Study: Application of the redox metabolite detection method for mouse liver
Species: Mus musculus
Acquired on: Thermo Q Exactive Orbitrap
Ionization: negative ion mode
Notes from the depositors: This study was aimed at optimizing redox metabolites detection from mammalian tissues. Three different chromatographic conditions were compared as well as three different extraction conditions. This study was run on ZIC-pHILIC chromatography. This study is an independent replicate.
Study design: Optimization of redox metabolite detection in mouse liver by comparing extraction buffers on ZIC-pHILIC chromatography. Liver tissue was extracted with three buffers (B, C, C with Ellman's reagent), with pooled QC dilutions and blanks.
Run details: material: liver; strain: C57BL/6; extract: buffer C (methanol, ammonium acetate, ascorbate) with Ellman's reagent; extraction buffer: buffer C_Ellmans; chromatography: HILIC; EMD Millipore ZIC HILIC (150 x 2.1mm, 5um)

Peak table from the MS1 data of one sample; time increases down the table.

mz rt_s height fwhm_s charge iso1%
500.051 566 5.9e4 12 - -
143.046 566 1.1e5 36 - -
166.054 566 7.1e4 15 - -
479.072 566 4.7e4 8 - -
154.014 566 4.0e4 28 - -
536.030 568 6.4e4 27 - -
325.098 569 9.2e4 15 - -
529.086 569 7.3e4 12 - -
259.985 569 6.1e4 5 - -
321.131 569 5.9e4 13 - -
307.989 569 5.5e4 3 - -
154.948 569 4.4e4 12 - -
374.054 569 4.1e4 9 - -
701.105 569 4.0e4 6 - -
105.936 569 4.0e4 13 - -
369.018 571 6.9e4 13 - -
210.089 571 3.9e4 6 - -
121.030 572 3.7e5 86 - -
331.089 572 1.3e5 21 - -
337.078 572 7.6e4 22 - -
348.025 572 7.2e4 14 - -
274.104 572 5.5e4 12 - -
179.989 572 3.7e4 10 - -
685.137 574 3.2e5 14 1 23
192.043 574 1.5e5 13 - -
331.099 574 8.6e4 21 - -
239.060 574 8.2e4 18 - -
707.119 574 7.1e4 13 - -
382.101 574 5.8e4 9 - -
369.029 574 5.6e4 15 - -
213.186 574 5.5e4 24 - -
174.089 574 3.9e4 6 - -
663.153 575 4.4e5 17 1 26
229.959 575 1.2e5 27 - -
313.062 575 1.2e5 32 - -
523.099 575 4.3e4 12 - -
465.047 575 2.1e5 9 1 15
166.029 575 2.0e5 18 - -
155.000 575 8.3e4 8 - -
487.029 575 6.4e4 10 - -
